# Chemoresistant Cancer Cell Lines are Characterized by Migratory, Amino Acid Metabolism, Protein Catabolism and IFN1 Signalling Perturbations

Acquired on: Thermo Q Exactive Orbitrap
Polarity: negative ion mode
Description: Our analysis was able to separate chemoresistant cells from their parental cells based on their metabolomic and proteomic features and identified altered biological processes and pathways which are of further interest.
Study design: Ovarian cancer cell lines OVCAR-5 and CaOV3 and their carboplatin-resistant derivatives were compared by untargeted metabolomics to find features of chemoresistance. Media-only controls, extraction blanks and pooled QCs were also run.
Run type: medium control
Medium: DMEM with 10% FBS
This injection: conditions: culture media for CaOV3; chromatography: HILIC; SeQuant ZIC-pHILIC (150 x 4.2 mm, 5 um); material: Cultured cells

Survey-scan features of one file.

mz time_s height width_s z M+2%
187.0602 585 2.1e5 15 - -
374.1200 586 9.7e5 12 - -
585.2026 586 3.1e5 24 - -
296.7277 586 2.0e5 13 - -
245.0773 587 6.2e5 12 - -
203.8141 587 5.2e5 127 - -
582.3757 587 3.3e5 7 - -
159.0659 587 2.4e5 6 - -
212.7997 588 5.5e5 31 - -
310.0960 588 2.5e5 21 - -
301.7326 588 2.4e5 14 - -
323.6939 588 2.2e5 8 - -
354.2025 589 4.3e5 35 - -
139.0067 589 2.9e5 7 - -
190.0094 589 2.0e5 9 - -
375.1228 590 2.0e5 8 - -
174.0768 590 2.0e5 16 - -
175.0608 591 2.0e5 25 - -
581.3735 592 1.1e6 25 - -
346.8211 592 5.5e5 20 - -
366.7854 592 4.2e5 19 - -
203.8687 592 3.7e5 9 - -
101.0241 592 3.5e5 73 - -
236.7583 592 3.4e5 20 - -
254.9505 592 2.8e5 12 - -
261.8856 592 2.6e5 12 - -
128.0753 592 2.2e5 5 - -
259.8870 593 8.8e5 25 - -
301.9999 593 2.4e5 8 - -
128.0143 594 9.3e5 5 - -
89.0185 594 8.1e5 19 - -
208.8333 594 4.1e5 76 - -
123.9063 594 2.0e5 25 - -
177.9567 595 9.2e5 19 - -
149.9864 595 5.3e5 14 - -
128.0880 595 4.3e5 11 - -
179.0557 595 4.2e5 15 - -
130.0818 595 2.8e5 10 - -
135.0311 596 1.1e6 11 - -
179.9550 596 4.4e5 21 - -
350.8185 596 3.7e5 21 - -
418.8948 596 1.9e5 5 - -
325.9949 596 4.3e5 10 - -
472.0208 596 3.6e5 18 - -
115.0203 596 3.3e5 18 - -
257.8889 597 1.0e6 23 - -
277.8529 597 6.5e5 25 - -
364.7875 597 4.1e5 5 - -
91.0284 598 7.7e5 21 - -
275.8550 598 5.2e5 21 - -
266.8894 598 5.1e5 18 - -
139.0068 598 3.0e5 21 - -
105.9389 598 2.6e5 9 - -
348.8197 599 6.0e5 19 - -
89.0327 599 5.8e5 17 - -
89.0137 599 5.1e5 15 - -
322.0406 599 4.6e5 13 - -
690.4288 599 4.5e5 22 - -
268.8874 599 4.1e5 22 - -
296.7805 599 3.8e5 15 - -
221.9466 599 3.2e5 15 - -
211.9963 601 6.6e5 10 - -
219.0771 601 5.8e5 18 - -
273.9182 602 9.5e5 13 - -
470.0227 602 7.8e5 23 - -
408.7968 602 3.3e5 11 - -
207.9586 602 2.7e5 18 - -
915.5948 603 4.0e5 10 - -
205.8659 603 3.8e5 22 - -
490.1465 603 3.7e5 25 - -
292.7840 603 3.3e5 5 - -
275.9159 604 6.5e5 12 - -
182.8496 604 4.8e5 9 - -
114.0555 604 2.8e5 11 - -
761.4565 605 6.2e5 9 - -
418.8952 605 4.8e5 6 - -
180.8523 605 3.9e5 8 - -
238.1072 605 2.9e5 13 - -
210.8634 606 2.8e5 12 - -
404.8008 606 2.7e5 5 - -
128.0722 607 8.8e5 14 - -
128.0096 607 7.4e5 19 - -
388.1152 607 6.0e5 20 - -
159.8861 607 3.1e5 14 - -
128.0137 608 1.9e6 7 - -
206.8361 608 8.2e5 270 - -
498.7245 608 4.6e5 21 - -
218.9660 608 3.2e5 5 - -
189.0573 609 8.2e5 8 - -
874.5311 609 7.6e5 27 - -
452.0829 609 4.2e5 6 - -
103.9985 609 3.6e5 20 - -
509.9622 609 3.2e5 18 - -
649.3664 610 1.2e6 26 - -
430.0838 610 6.5e5 43 - -
187.8575 610 3.6e5 15 - -
101.0240 610 3.2e5 6 - -
212.0173 611 7.3e5 55 - -
187.0971 611 4.0e5 26 - -
252.9523 612 1.3e6 11 - -
740.4952 612 7.0e5 13 - -
318.9158 613 1.1e6 13 - -
159.0661 613 5.7e5 17 - -
254.9507 613 5.1e5 15 - -
875.5361 613 4.4e5 10 - -
221.9467 613 3.7e5 11 - -
316.9178 614 7.8e5 15 - -
130.0724 614 6.7e5 8 - -
407.8482 614 4.8e5 13 - -
229.7903 614 4.2e5 15 - -
191.0306 615 5.5e5 17 - -
515.3269 615 5.3e5 12 - -
202.1527 615 5.2e5 44 - -
318.7236 615 4.7e5 62 - -
131.0845 616 4.9e5 13 - -
259.1291 616 3.7e5 14 - -
320.0429 617 1.5e6 13 1 59
228.9343 617 9.9e5 44 - -
127.3050 617 6.9e5 15 - -
170.9961 617 4.7e5 5 - -
128.0718 617 1.5e6 25 - -
320.9138 617 4.6e5 9 - -
416.8977 617 3.9e5 13 - -
409.9297 618 1.3e6 26 - -
216.9674 618 1.0e6 22 - -
280.8873 619 7.1e5 25 - -
450.0853 619 6.7e5 20 - -
128.0041 619 6.6e5 22 - -
221.8113 619 4.2e5 18 - -
218.9660 620 5.4e5 9 - -
387.8303 621 9.4e5 23 - -
278.8890 622 8.6e5 20 - -
385.8320 623 7.1e5 28 - -
310.0961 623 5.6e5 23 - -
263.0225 623 5.2e5 9 - -
92.0674 623 4.3e5 36 - -
407.9313 624 1.3e6 28 - -
204.8379 624 8.4e5 63 - -
298.8981 625 1.7e6 38 - -
134.0489 625 1.2e6 20 - -
198.0322 625 4.9e5 27 - -
389.8283 625 4.8e5 5 - -
307.8984 625 4.7e5 19 - -
259.0822 626 1.6e6 20 - -
127.9797 626 1.1e6 17 - -
347.0522 626 8.0e5 28 - -
207.9588 626 3.9e5 15 - -
494.7288 627 1.1e6 21 - -
317.8667 627 1.0e6 22 - -
300.8961 627 5.1e5 14 - -
257.0627 627 6.6e5 8 - -
386.9921 628 1.7e6 27 - -
409.7919 628 1.3e6 20 - -
209.9654 628 1.1e6 58 - -
388.9904 628 8.8e5 28 - -
305.9003 628 7.3e5 26 - -
604.3372 628 7.3e5 15 - -
496.7270 629 1.0e6 44 - -
287.7974 629 6.8e5 13 - -
150.0167 630 1.7e6 58 - -
128.0740 630 1.5e6 4 - -
103.9985 630 3.5e5 12 - -
492.7305 631 6.9e5 35 - -
323.8314 632 1.3e6 17 - -
170.9963 632 7.3e5 12 - -
418.8950 632 6.5e5 26 - -
284.2671 632 3.8e5 15 - -
428.0547 633 9.9e5 15 - -
119.0348 633 6.6e5 20 - -
139.0068 633 5.7e5 9 - -
225.9216 633 5.6e5 31 - -
448.0324 633 5.5e5 8 - -
475.1892 633 5.2e5 11 - -
408.7983 633 4.9e5 7 - -
416.8974 633 4.9e5 10 - -
366.1332 634 1.4e6 19 - -
915.5943 634 6.4e5 17 - -
127.3062 634 5.9e5 11 - -
226.9368 635 1.6e6 30 - -
327.8269 635 1.0e6 25 - -
547.3164 635 8.8e5 13 - -
388.1155 636 1.0e6 22 - -
299.0911 636 7.2e5 19 - -
430.0538 636 5.4e5 22 - -
191.0306 637 3.7e5 9 - -
916.5954 637 4.8e5 9 - -
320.0433 637 4.0e5 11 - -
221.8113 637 3.3e5 7 - -
689.4265 638 1.9e6 24 1 -
185.1053 639 2.9e5 15 - -
252.9523 640 1.7e6 9 - -
130.0723 640 4.0e5 11 - -
205.8057 640 3.0e5 6 - -
278.1240 640 2.8e5 27 - -
203.8081 640 2.6e5 5 - -
254.9506 641 7.7e5 9 - -
581.3727 641 7.1e5 12 - -
205.8519 641 5.5e5 140 - -
203.8537 641 4.9e5 29 - -
130.0687 641 4.1e5 13 - -
